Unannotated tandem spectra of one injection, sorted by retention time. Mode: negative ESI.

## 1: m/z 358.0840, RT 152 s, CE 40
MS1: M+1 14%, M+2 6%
mz RA
74.0250 41
116.0509 65
130.0872 46
132.0125 385
201.0717 221
202.0788 968
202.1028 49
203.0859 1000
225.0641 347
358.0843 112

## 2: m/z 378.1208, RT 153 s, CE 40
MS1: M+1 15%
mz RA
130.0670 192
130.0869 227
189.0210 178
201.0721 214
202.0788 1000
203.0859 821
225.0645 698
265.0368 38
318.1006 55
336.1092 236

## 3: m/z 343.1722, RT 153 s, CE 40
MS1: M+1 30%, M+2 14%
mz RA
50.0691 30
75.0591 32
116.9290 93
130.0875 352
201.0717 254
202.0788 1000
202.9767 33
203.0859 991
248.0298 31
343.1726 274

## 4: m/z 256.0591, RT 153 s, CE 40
mz RA
79.8898 36
163.9440 30
165.9428 32
201.0723 279
202.0568 28
202.0788 1000
203.0861 931

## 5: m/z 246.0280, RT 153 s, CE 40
mz RA
57.0810 31
164.0721 114
164.0983 27
201.0722 248
202.0788 1000
203.0506 35
203.0861 912

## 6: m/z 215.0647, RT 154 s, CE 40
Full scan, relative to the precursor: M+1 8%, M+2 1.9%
mz RA
61.9884 1000
116.0513 24
130.0877 23
201.0713 89
202.0788 345
203.0863 333
215.0644 21

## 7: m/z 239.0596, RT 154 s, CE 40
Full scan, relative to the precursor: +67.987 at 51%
mz RA
59.0140 93
61.9885 129
74.9911 58
91.0222 79
116.9289 107
201.0718 223
202.0788 994
202.1027 49
203.0861 989
223.0284 1000

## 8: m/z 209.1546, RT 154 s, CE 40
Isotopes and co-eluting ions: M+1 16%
mz RA
121.0296 156
201.0717 254
202.0788 1000
203.0862 945
209.1550 446

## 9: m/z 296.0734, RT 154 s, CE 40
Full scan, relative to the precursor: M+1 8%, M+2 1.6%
mz RA
61.9884 538
201.0718 260
202.0788 1000
203.0862 866

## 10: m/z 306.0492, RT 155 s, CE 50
mz RA
50.0440 26
201.0713 259
202.0584 22
202.0788 1000
203.0865 898

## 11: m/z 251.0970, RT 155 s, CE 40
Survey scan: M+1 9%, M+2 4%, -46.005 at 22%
mz RA
84.9906 156
88.8828 34
101.0304 165
129.0256 98
130.0335 55
165.0777 51
201.0708 240
202.0788 1000
203.0863 790
217.1095 146

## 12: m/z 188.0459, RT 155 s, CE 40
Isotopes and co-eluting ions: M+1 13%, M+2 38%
mz RA
62.1348 125
66.2984 135
130.0875 1000
135.9428 149
188.0466 352

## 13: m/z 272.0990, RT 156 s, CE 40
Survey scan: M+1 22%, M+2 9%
mz RA
69.0555 39
130.0873 180
201.0712 273
202.0788 1000
203.0562 26
203.0865 948
272.0998 92

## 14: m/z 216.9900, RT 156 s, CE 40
mz RA
59.0139 1000
61.9884 295
117.9582 28
132.9824 30
174.9926 286
201.0722 99
202.0788 341
203.0869 250

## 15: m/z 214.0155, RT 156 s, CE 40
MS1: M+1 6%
mz RA
61.9885 30
87.0974 28
132.0123 348
172.8921 33
201.0716 314
202.0788 1000
203.0869 749

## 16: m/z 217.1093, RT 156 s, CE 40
mz RA
59.0139 1000
61.9884 221
117.9582 25
132.9824 26
172.0884 23
174.9925 302
201.0716 87
202.0788 346
203.0868 294
217.1101 37

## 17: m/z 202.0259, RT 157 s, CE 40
mz RA
59.0139 1000
60.0171 188
61.0789 35
116.9293 49
202.0269 150

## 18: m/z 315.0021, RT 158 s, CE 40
mz RA
80.9169 292
87.0570 54
101.0366 60
115.0520 107
125.0364 50
143.0466 603
201.0717 355
202.0788 1000
203.0870 894
233.0792 70

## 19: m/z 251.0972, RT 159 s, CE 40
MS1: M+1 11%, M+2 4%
mz RA
101.0307 76
129.0257 94
130.0321 42
190.1167 39
201.0715 244
202.0788 1000
203.0867 827
218.1127 84

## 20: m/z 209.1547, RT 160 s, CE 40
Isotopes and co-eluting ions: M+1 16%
mz RA
73.9740 35
120.0214 45
121.0298 155
152.0019 61
167.0903 40
201.0720 283
202.0788 1000
203.0874 792
209.1545 317

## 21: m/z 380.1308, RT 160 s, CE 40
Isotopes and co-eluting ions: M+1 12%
mz RA
89.8616 33
116.0354 43
126.1298 35
146.8122 30
201.0716 256
202.0788 1000
203.0868 708
203.7688 37
342.0086 50

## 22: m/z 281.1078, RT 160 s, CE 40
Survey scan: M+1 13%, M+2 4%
mz RA
129.0252 70
130.0324 46
131.0394 43
150.0425 108
201.0710 266
202.0788 1000
203.0871 797
218.1125 228
252.1002 145
277.3076 39

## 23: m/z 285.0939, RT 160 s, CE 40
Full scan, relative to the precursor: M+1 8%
mz RA
59.0138 40
61.9884 65
116.0506 47
201.0723 257
202.0788 1000
203.0864 895
225.0655 65

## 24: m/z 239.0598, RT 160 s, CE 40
mz RA
59.0138 177
61.9883 82
74.9908 80
91.0219 84
149.0093 41
161.1118 44
201.0708 239
202.0788 989
203.0868 784
223.0282 1000

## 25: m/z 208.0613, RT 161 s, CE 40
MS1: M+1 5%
mz RA
107.0503 213
164.0724 93
201.0714 292
202.0788 1000
203.0867 874
208.0628 242

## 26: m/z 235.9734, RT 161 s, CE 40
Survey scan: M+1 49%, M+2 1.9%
mz RA
59.0139 460
61.9885 53
79.9575 87
106.9809 88
116.9287 52
152.0024 1000
194.9824 55
201.0714 147
202.0788 531
203.0869 401

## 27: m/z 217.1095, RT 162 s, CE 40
mz RA
59.0139 1000
61.9884 116
132.9821 23
172.0887 37
174.9925 291
201.0714 104
202.0788 393
203.0871 300
217.1084 67

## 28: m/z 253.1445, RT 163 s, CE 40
mz RA
201.0717 221
202.0788 1000
202.9766 26
203.0869 743
209.1553 88
217.1098 30

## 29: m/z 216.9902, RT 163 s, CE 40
mz RA
59.0138 1000
61.9884 109
132.9820 22
146.0724 20
172.0877 24
174.9924 286
201.0714 94
202.0788 365
203.0864 314

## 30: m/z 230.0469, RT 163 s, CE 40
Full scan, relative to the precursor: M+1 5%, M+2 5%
mz RA
59.0140 33
100.0406 65
148.0439 911
201.0716 231
202.0788 1000
203.0867 852

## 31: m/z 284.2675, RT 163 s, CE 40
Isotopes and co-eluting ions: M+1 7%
mz RA
59.0142 26
61.9888 32
97.1152 25
201.0713 302
202.0788 1000
203.0523 26
203.0870 801
273.1005 23
284.2679 184

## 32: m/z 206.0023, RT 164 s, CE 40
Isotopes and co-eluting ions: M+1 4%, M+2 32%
mz RA
133.8497 21
148.0435 238
174.9746 32
201.0714 260
202.0788 1000
203.0870 712
206.0025 44

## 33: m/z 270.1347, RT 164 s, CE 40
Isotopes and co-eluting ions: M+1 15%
mz RA
129.8321 25
201.0716 227
202.0588 35
202.0788 1000
203.0870 751
270.1349 33

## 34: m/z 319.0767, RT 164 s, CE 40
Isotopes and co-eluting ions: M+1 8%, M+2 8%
mz RA
100.0406 39
148.0439 670
194.9820 25
201.0716 262
202.0788 1000
202.1030 43
202.9776 42
203.0870 896
248.2954 26
319.0773 102

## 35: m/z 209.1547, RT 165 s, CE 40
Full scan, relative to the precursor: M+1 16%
mz RA
121.0296 117
201.0708 227
202.0271 23
202.0788 1000
203.0870 763
209.1550 190

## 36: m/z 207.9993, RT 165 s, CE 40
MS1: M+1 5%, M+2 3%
mz RA
79.9581 36
148.0444 121
201.0718 272
202.0788 1000
203.0867 842
207.9994 31

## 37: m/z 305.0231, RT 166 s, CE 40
mz RA
148.0444 61
201.0715 258
202.0788 1000
202.1029 54
203.0871 811
216.1548 25

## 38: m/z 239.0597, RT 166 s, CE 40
mz RA
59.0141 88
61.9885 71
91.0222 83
93.0012 44
116.9294 40
201.0719 281
202.0788 1000
202.1030 47
203.0866 858
223.0283 732

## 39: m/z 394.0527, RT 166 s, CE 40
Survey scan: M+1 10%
mz RA
59.0140 55
148.0439 219
201.0713 302
202.0788 1000
202.9795 41
203.0871 798
230.0467 121
303.1247 26

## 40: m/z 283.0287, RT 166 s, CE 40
mz RA
59.0140 170
74.0890 31
201.0251 151
201.0716 260
202.0788 1000
203.0873 836

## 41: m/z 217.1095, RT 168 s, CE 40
mz RA
59.0139 1000
61.9883 47
174.9926 287
201.0721 78
202.0788 304
203.0871 268
217.1092 47

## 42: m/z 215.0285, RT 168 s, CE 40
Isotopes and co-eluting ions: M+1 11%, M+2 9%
mz RA
58.9131 30
61.9884 894
86.0252 65
196.1941 29
201.0713 298
202.0546 20
202.0788 1000
203.0872 806
204.1155 35
215.0270 26

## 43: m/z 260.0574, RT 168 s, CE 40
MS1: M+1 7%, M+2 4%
mz RA
89.0245 917
148.0443 254
201.0717 259
202.0788 1000
203.0868 876
260.0569 72

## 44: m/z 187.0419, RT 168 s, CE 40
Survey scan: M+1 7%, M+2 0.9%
mz RA
71.0139 41
115.0208 867
187.0420 1000

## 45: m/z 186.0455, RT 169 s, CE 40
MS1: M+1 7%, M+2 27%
mz RA
71.0138 47
114.0244 876
115.0208 35
186.0455 1000

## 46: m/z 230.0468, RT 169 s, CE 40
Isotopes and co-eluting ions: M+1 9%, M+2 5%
mz RA
74.9964 28
148.0443 241
201.0717 250
202.0788 1000
203.0870 911

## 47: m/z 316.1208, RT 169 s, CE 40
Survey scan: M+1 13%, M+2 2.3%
mz RA
71.0141 21
89.0245 572
172.0787 80
201.0719 66
202.0788 262
203.0871 201
226.0895 1000
316.1220 76

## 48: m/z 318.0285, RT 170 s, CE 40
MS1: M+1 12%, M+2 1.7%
mz RA
100.9337 217
116.9287 1000
201.0712 197
202.0788 667
203.0872 572
236.0027 86
238.0181 102
251.9978 177
282.0084 80
318.0292 583

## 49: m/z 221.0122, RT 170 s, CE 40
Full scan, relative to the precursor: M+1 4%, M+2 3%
mz RA
76.9702 31
88.0405 31
89.0244 36
94.9806 42
130.9806 178
148.9912 1000
201.0719 123
202.0788 456
203.0870 362
221.0123 938

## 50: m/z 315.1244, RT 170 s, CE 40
mz RA
71.0139 22
80.9167 20
89.0245 543
171.0824 87
201.0376 32
201.0707 119
202.0788 430
203.0868 378
225.0931 1000
315.1251 90

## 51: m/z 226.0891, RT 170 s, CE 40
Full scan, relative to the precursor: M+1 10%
mz RA
71.0138 58
109.9456 16
114.0367 22
171.9468 39
172.0786 237
201.0713 72
202.0558 20
202.0788 326
203.0868 297
226.0893 1000

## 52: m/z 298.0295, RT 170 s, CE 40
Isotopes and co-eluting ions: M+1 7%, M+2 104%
mz RA
78.9189 201
138.0174 66
201.0371 41
201.0717 288
202.0558 62
202.0788 1000
203.0866 763
209.2190 30
226.1990 35
240.0851 57

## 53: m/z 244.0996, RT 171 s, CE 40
mz RA
83.9311 43
99.9259 566
127.9575 168
155.9518 135
172.0789 258
173.9627 1000
201.0716 119
202.0788 505
203.0869 409
244.0999 219

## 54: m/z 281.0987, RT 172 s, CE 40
mz RA
101.0310 44
108.0564 31
201.0381 57
201.0717 256
202.0788 1000
203.0870 761
217.1098 86
251.0981 64

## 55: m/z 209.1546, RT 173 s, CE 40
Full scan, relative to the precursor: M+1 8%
mz RA
61.8933 34
89.0248 50
96.9694 33
121.0295 70
201.0368 60
201.0720 262
202.0788 1000
203.0870 870
209.1552 331

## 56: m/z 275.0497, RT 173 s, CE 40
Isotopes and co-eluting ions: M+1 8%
mz RA
58.0300 37
61.9884 70
89.0244 43
102.0556 37
146.0461 202
190.0726 120
201.0710 243
202.0788 1000
203.0868 719
211.0202 43

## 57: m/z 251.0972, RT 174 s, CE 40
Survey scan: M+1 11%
mz RA
84.9907 245
101.0305 58
161.0278 29
165.0780 34
201.0391 34
201.0713 269
202.0788 1000
203.0302 33
203.0863 898
217.1101 56

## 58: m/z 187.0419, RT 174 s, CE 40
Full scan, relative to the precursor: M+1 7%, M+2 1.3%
mz RA
71.0139 43
115.0209 832
187.0420 1000

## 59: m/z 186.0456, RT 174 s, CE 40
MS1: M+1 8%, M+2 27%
mz RA
71.0140 41
114.0246 893
115.0209 35
186.0457 1000

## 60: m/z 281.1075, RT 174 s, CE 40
mz RA
101.0307 41
129.0256 41
137.0840 45
138.0174 38
165.0786 41
201.0719 250
202.0788 1000
203.0868 897
217.1103 104
251.0974 108

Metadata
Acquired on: Thermo Orbitrap Exploris 120
Preparation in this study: Cells extracted with cold 80% methanol, sonicated, dried and reconstituted. HILIC (Z-HILIC) LC with Orbitrap Exploris 120, negative ESI, full scan m/z 70-1050 at 120000 resolution, data-dependent MS2.
Sample: run type: pooled QC; material: Tumor cells; chromatography: HILIC; Atlantis Premier BEH Z-HILIC Column (2.1 × 100 mm, 1.7 μm)
Dataset: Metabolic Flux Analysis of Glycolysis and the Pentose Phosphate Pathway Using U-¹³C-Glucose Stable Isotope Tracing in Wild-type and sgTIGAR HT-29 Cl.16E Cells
